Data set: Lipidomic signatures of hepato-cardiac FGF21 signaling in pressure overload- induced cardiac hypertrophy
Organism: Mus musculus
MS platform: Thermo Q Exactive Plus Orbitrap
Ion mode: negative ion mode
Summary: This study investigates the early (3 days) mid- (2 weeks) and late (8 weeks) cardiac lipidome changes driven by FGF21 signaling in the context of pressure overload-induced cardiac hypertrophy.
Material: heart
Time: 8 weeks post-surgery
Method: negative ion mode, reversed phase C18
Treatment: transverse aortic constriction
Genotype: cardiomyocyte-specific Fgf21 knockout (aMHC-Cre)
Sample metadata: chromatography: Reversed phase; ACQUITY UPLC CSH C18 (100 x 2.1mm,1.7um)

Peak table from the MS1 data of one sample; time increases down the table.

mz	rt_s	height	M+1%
219.8749	601	8.9e4	-
906.6250	601	2.8e5	58
241.8252	602	7.2e4	-
826.5778	602	7.2e4	53
814.5982	604	2.4e5	-
198.8636	604	1.9e5	-
622.5425	604	7.3e4	-
248.8258	605	4.1e5	-
333.8568	605	3.5e5	-
840.6127	605	2.5e5	46
332.8561	605	1.9e5	-
180.9725	605	9.4e4	-
245.8159	605	6.3e4	-
242.8234	606	4.1e5	-
206.8784	606	7.9e4	-
245.0042	606	6.7e4	-
941.4857	608	1.7e5	-
178.8578	608	1.5e5	-
892.4817	608	1.2e5	59
369.0363	608	5.9e4	-
940.4869	608	7.6e4	-
176.8582	608	7.0e4	-
860.5442	609	6.2e4	-
178.8577	610	1.4e5	-
204.8782	610	1.3e5	-
942.4871	610	1.0e5	-
778.5785	610	1.0e5	64
209.8799	611	7.1e4	-
230.9882	611	6.7e4	-
203.8774	611	6.2e4	-
334.8557	611	3.7e5	-
330.8577	611	3.0e5	-
335.8568	611	2.7e5	-
304.8662	611	1.2e5	-
176.8583	611	9.2e4	-
302.8654	611	8.1e4	-
730.5404	612	1.9e5	49
866.6294	612	9.6e4	-
243.9530	612	8.5e4	-
849.4591	612	7.4e4	-
917.4861	612	6.6e4	-
297.2438	612	6.4e4	-
746.5509	613	1.0e5	-
301.8665	613	7.4e4	-
152.9957	614	6.6e4	-
184.8630	614	6.0e4	-
326.1882	616	2.3e5	-
262.9951	616	8.5e4	-
298.8675	616	7.3e4	-
293.1798	616	6.0e4	-
194.9878	616	6.0e4	-
397.0309	617	6.1e4	-
543.0467	617	6.0e4	-
818.5332	618	9.5e4	68
179.8560	618	6.7e4	-
180.8549	618	6.3e4	-
851.4733	619	1.8e5	38
898.4763	619	1.4e5	-
889.4453	619	6.4e4	-
899.4749	620	3.8e5	-
916.4650	620	6.2e4	-
726.6466	622	8.7e4	-
928.4266	622	8.3e4	-
212.9973	622	7.1e4	-
850.4707	623	3.2e5	-
900.4773	623	1.9e5	38
861.5943	623	1.5e5	-
289.0118	623	7.1e4	-
253.1194	623	6.2e4	-
473.2829	623	2.0e5	-
730.6199	623	1.3e5	-
1027.8675	623	6.9e4	82
577.0321	623	6.8e4	-
583.0401	623	6.5e4	-
725.6426	625	1.6e5	-
775.5139	625	1.5e5	-
953.5601	625	1.1e5	-
744.6015	625	8.3e4	-
729.6163	626	2.0e5	-
877.4890	626	1.1e5	50
744.6142	626	1.1e5	-
279.1716	626	9.4e4	-
597.0189	626	6.3e4	-
917.6074	627	1.9e5	62
793.6007	627	8.1e4	-
794.6040	627	6.7e4	-
235.1085	627	6.3e4	-
820.6194	627	2.0e5	49
951.5602	627	1.2e5	-
792.5048	627	7.4e4	-
745.6115	628	3.9e5	49
743.5973	628	2.4e5	-
925.4905	628	2.4e5	50
876.4868	628	2.3e5	-
952.5593	628	1.7e5	-
742.6329	628	1.0e5	51
871.6164	628	8.8e4	-
1142.8476	628	8.5e4	57
762.6011	629	3.0e5	47
743.6114	629	2.1e5	-
150.8883	630	8.0e4	-
924.4921	630	7.1e4	-
633.0376	630	6.1e4	-
843.5935	630	2.9e5	-
839.6196	630	1.7e5	-
389.0062	630	6.3e4	-
176.0706	631	7.0e4	-
746.6147	632	1.2e5	54
789.5647	632	1.8e5	-
702.5458	632	1.4e5	49
802.5776	633	1.0e5	-
243.9529	633	6.1e4	-
788.5613	635	3.3e5	-
816.6136	635	2.1e5	59
251.1401	635	6.4e4	-
199.8502	638	3.0e5	-
336.8564	638	2.3e5	-
248.8258	638	1.7e5	-
245.8244	638	1.7e5	-
325.1809	638	1.4e5	-
823.5832	638	8.3e4	-
198.9035	639	1.8e5	-
227.9067	639	1.1e5	-
226.9087	639	9.5e4	-
245.8947	639	3.9e5	-
183.9163	639	1.5e5	-
217.8777	639	1.0e5	-
202.8565	639	8.2e4	-
247.8238	639	6.6e4	-
376.8364	639	6.0e4	-
244.8971	640	4.0e5	-
193.9258	640	1.3e5	-
955.5229	640	7.7e4	-
746.5723	640	7.3e4	-
794.5723	640	7.0e4	-
850.5617	640	6.4e4	-
818.5720	641	3.8e5	50
182.9184	641	7.2e4	-
909.6439	641	6.9e4	-
920.5705	641	6.2e4	-
359.8462	642	9.7e4	-
358.8485	643	5.9e4	-
230.9881	643	5.9e4	-
804.5784	643	6.9e4	-
315.0078	644	6.4e4	-
844.5943	645	1.2e5	-
337.0298	645	8.3e4	-
154.9730	647	6.3e4	-
565.0491	647	6.6e4	-
615.0459	649	6.6e4	-
875.4737	649	1.6e5	58
533.0427	649	6.3e4	-
158.0810	650	4.0e5	-
180.8894	650	6.5e4	-
198.9410	651	3.7e5	-
826.4704	651	1.1e5	-
163.9123	651	6.2e4	-
365.0247	652	6.6e4	-
901.5990	652	6.8e4	-
795.6393	652	6.5e4	50
772.5874	653	2.4e5	-
746.6157	653	1.2e5	-
947.5887	653	1.2e5	-
166.8900	653	7.3e4	-
894.6244	653	6.5e4	-
983.5410	654	6.3e4	-
601.0312	654	6.5e4	-
846.6353	654	6.0e4	-
756.5557	655	4.0e5	53
981.5382	655	2.6e5	-
212.9973	655	7.6e4	-
341.8579	656	1.0e5	-
769.6244	656	7.4e4	-
397.0311	656	6.8e4	-
321.0182	656	6.7e4	-
978.5748	656	6.4e4	-
611.0344	656	5.9e4	-
764.5608	656	8.5e4	-
447.0276	656	7.5e4	-
870.6242	656	6.6e4	-
946.5858	657	1.9e5	-
982.5397	657	1.5e5	-
822.5806	657	1.3e5	-
900.5959	657	1.2e5	-
836.6206	657	1.1e5	-
245.0042	657	6.3e4	-
849.5986	658	2.3e5	-
980.5397	658	1.6e5	-
773.5907	658	1.1e5	-
174.8870	658	6.2e4	-
176.9970	658	6.2e4	-
778.5770	659	3.8e5	53
342.8557	661	1.2e5	-
850.6015	661	1.2e5	-
943.5016	663	6.5e4	-
268.9857	663	6.2e4	-
235.9306	664	7.5e4	-
332.9985	664	5.9e4	-
301.0119	665	6.6e4	-
356.9995	666	6.5e4	-
